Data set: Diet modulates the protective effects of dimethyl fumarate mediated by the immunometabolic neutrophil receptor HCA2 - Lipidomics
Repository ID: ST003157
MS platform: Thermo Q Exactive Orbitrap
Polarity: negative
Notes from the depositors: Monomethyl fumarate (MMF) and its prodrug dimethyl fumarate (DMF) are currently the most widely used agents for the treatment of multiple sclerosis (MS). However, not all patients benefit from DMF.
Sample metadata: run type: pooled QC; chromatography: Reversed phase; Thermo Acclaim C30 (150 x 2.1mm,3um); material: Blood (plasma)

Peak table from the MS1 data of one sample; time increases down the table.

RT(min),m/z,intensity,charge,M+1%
3.88,1199.6712,3.8e4,-,-
3.92,840.3123,4.2e5,1,39
3.92,1499.6502,1.5e5,1,65
3.92,1433.6698,7.5e4,-,-
3.92,834.2957,7.2e4,-,-
3.92,1071.3212,5.3e4,-,-
3.95,1888.0368,4.5e5,1,52
3.95,1217.6718,2.7e5,1,73
3.95,1377.6925,1.5e5,-,-
3.95,1271.7261,1.4e5,-,-
3.95,1357.6530,1.2e5,-,-
3.95,706.3439,1.1e5,-,-
3.95,311.1687,8.5e4,-,-
3.97,612.3882,5.9e5,1,43
3.97,1149.6835,4.3e5,1,59
3.97,2410.3845,3.1e5,1,104
3.97,1173.7286,3.1e5,1,44
3.97,1673.0463,3.0e5,1,73
3.97,1176.6980,2.5e5,1,59
3.97,2934.7351,2.4e5,-,-
3.97,650.3661,2.2e5,-,-
3.97,1458.7060,2.2e5,1,91
3.97,1741.0335,2.0e5,-,-
3.97,1241.7152,2.0e5,1,66
3.97,1137.5261,2.0e5,1,56
3.97,1289.6678,1.9e5,1,98
3.97,1244.6837,1.7e5,1,54
3.97,1955.0218,1.7e5,-,-
3.97,1768.0470,1.7e5,-,-
3.97,1309.7030,1.7e5,-,-
3.97,698.3193,1.5e5,-,-
3.97,1632.0790,1.4e5,-,-
3.97,1203.7385,1.4e5,1,90
3.97,1312.6708,1.4e5,-,-
3.97,1809.0167,1.3e5,1,98
3.97,2478.3702,1.2e5,1,181
3.97,628.3189,9.6e4,-,-
3.97,1527.6972,8.3e4,-,-
3.97,748.3632,8.0e4,-,-
4.01,2797.7709,5.9e5,1,205
4.01,2342.4051,4.9e5,1,139
4.01,2866.7583,4.4e5,1,92
4.01,1605.0568,3.3e5,1,107
4.01,1105.7414,3.0e5,1,62
4.01,1390.7186,2.8e5,1,65
4.01,1108.7164,2.7e5,1,55
4.01,509.2887,2.7e5,-,-
4.01,1221.6811,2.5e5,1,69
4.01,1700.0610,2.3e5,1,81
4.01,585.3516,2.1e5,1,52
4.01,2223.4235,1.7e5,-,-
4.01,568.0009,1.7e5,-,-
4.01,2220.4392,1.2e5,-,-
4.01,1813.0307,1.2e5,-,-
4.01,652.3235,1.2e5,-,-
4.01,889.3411,1.2e5,-,-
4.01,720.3121,1.0e5,-,-
4.01,362.1662,9.9e4,-,-
4.01,1744.0345,9.4e4,1,132
4.04,1062.6814,3.6e5,1,31
4.04,303.2324,3.6e5,-,-
4.04,1061.6783,3.1e5,-,-
4.04,1642.1069,2.3e5,-,-
4.04,1135.7510,2.2e5,-,-
4.04,1709.0859,2.2e5,-,-
4.04,1914.0759,2.1e5,1,74
4.04,867.3594,2.1e5,1,56
4.04,1219.6703,2.0e5,-,-
4.04,309.2793,1.7e5,-,-
4.04,437.2665,1.7e5,-,-
4.04,1836.0365,1.3e5,-,-
4.04,1795.0844,1.2e5,-,-
4.04,816.5391,1.2e5,-,-
4.04,1234.6555,8.5e4,-,-
4.04,294.1785,7.0e4,-,-
4.08,1527.0327,4.2e5,1,78
4.08,1887.0362,3.7e5,-,-
4.08,1595.0221,3.5e5,1,66
4.08,1185.7284,2.5e5,1,70
4.08,1663.0087,2.1e5,1,128
4.08,293.1756,2.0e5,-,-
4.08,1253.7139,1.5e5,-,-
4.08,2187.3712,1.5e5,-,-
4.08,1298.6938,9.2e4,-,-
4.12,705.3406,5.4e5,-,-
4.12,548.2968,5.4e5,-,-
4.12,1139.6487,4.0e5,-,-
4.12,1207.6371,2.4e5,1,56
4.12,361.1632,2.2e5,-,-
4.12,1285.6578,2.1e5,-,-
4.12,626.3215,1.9e5,-,-
4.12,1432.6656,1.7e5,-,-
4.12,507.3300,9.1e4,-,-
4.12,485.0693,8.5e4,-,-
4.12,405.1894,8.1e4,-,-
4.12,1313.6751,8.0e4,-,-
4.12,935.3484,8.0e4,-,-
4.12,1276.6283,7.5e4,-,-
4.12,1380.6617,7.3e4,-,-
4.12,680.3767,6.9e4,-,-
4.15,840.3136,4.9e5,1,39
4.15,908.3016,3.8e5,1,31
4.15,616.2849,1.8e5,-,-
4.15,694.3086,1.7e5,-,-
4.15,762.2970,1.3e5,-,-
4.15,379.1584,1.1e5,-,-
4.15,662.3649,1.1e5,-,-
4.15,1353.6476,8.7e4,-,-
4.15,854.3303,8.3e4,-,-
4.15,752.2614,7.8e4,-,-
4.15,1567.6387,7.7e4,-,-
4.15,1421.6349,7.1e4,-,-
4.15,1071.3236,6.6e4,-,-
4.15,696.3071,6.3e4,-,-
4.15,789.3168,5.9e4,-,-
4.15,730.3544,5.8e4,-,-
4.15,476.2782,5.6e4,-,-
4.15,565.2890,5.1e4,-,-
4.15,816.3533,4.9e4,-,-
4.15,884.3408,4.9e4,-,-
4.15,563.4331,4.4e4,-,-
4.18,976.2896,2.5e5,1,37
4.18,1044.2777,1.8e5,1,41
4.18,347.2206,1.4e5,-,-
4.18,684.2734,1.0e5,-,-
4.18,279.2331,9.7e4,-,-
4.18,638.4050,9.2e4,-,-
4.18,830.2856,8.8e4,-,-
4.18,966.2607,8.7e4,-,-
4.18,1112.2657,8.7e4,-,-
4.18,898.2738,8.3e4,1,36
4.18,1034.2480,6.3e4,1,27
4.18,857.3043,5.8e4,-,-
4.18,1058.2950,5.1e4,-,-
4.18,925.2900,5.0e4,-,-
4.18,364.2113,4.3e4,-,-
4.20,825.1108,2.2e5,1,54
4.20,990.3060,8.5e4,1,34
4.20,797.1155,5.0e4,1,39
4.20,1180.2534,4.9e4,-,-
4.20,1126.2809,4.2e4,1,36
4.20,993.2755,3.7e4,-,-
4.20,1102.2364,3.7e4,-,-
4.20,1020.3169,3.6e4,-,-
4.22,441.2046,1.5e5,1,31
4.22,620.3954,4.2e4,1,49
4.22,560.3749,4.0e4,-,-
4.25,398.2352,1.2e5,1,27
4.25,655.1630,5.2e4,1,67
4.28,396.2200,2.8e5,1,24
4.28,754.0791,3.6e4,1,63
4.30,605.2419,2.5e5,1,36
4.30,627.2239,1.4e5,1,36
4.30,649.2063,9.9e4,1,38
4.30,589.4507,9.6e4,1,40
4.30,859.5422,7.7e4,1,52
4.30,673.2301,5.7e4,1,42
4.30,445.3343,5.3e4,1,35
4.30,492.3486,4.0e4,-,-
4.30,741.2178,3.5e4,-,-
4.32,329.2502,5.1e4,-,-
4.32,873.5220,3.9e4,-,-
4.35,522.3241,7.9e4,1,29
4.37,481.3015,2.4e5,1,29
4.37,724.4876,1.0e5,1,50
4.37,922.3204,6.8e4,1,41
4.37,559.4013,4.4e4,-,-
4.40,464.3170,4.5e5,1,25
4.40,494.3645,3.3e5,1,30
4.40,554.3860,3.0e5,1,28
4.40,463.2915,2.5e5,1,30
4.40,650.3694,1.6e5,1,38
4.40,718.3574,1.3e5,1,31
4.40,981.1363,1.1e5,1,61
4.40,786.3453,9.8e4,1,35
4.40,297.2813,9.2e4,1,20
4.40,491.3254,7.3e4,1,31
4.40,485.0716,4.1e4,-,-
4.40,971.1066,4.1e4,1,62
4.40,998.1261,3.9e4,1,54
4.40,622.3743,3.7e4,1,37
4.40,532.3049,3.7e4,-,-
4.40,447.3103,3.7e4,-,-
4.43,467.3767,1.2e5,1,35
4.43,489.3592,6.6e4,1,24
4.43,727.1383,5.0e4,1,64
4.43,754.1576,4.6e4,1,73
4.43,313.0802,4.6e4,-,-
4.49,466.3337,1.9e5,1,25
4.49,722.4673,4.0e4,1,36
4.49,494.3287,3.6e4,1,31
4.51,776.5202,6.8e4,1,41
4.54,469.3326,3.6e4,-,-
4.56,501.3174,5.3e5,1,32
4.56,648.4742,1.7e5,1,36
4.56,694.4802,8.0e4,1,37
4.56,684.4516,3.6e4,1,43
4.59,569.3057,3.9e4,1,41
4.59,452.2812,3.5e4,-,-
4.61,591.4672,1.2e5,1,43
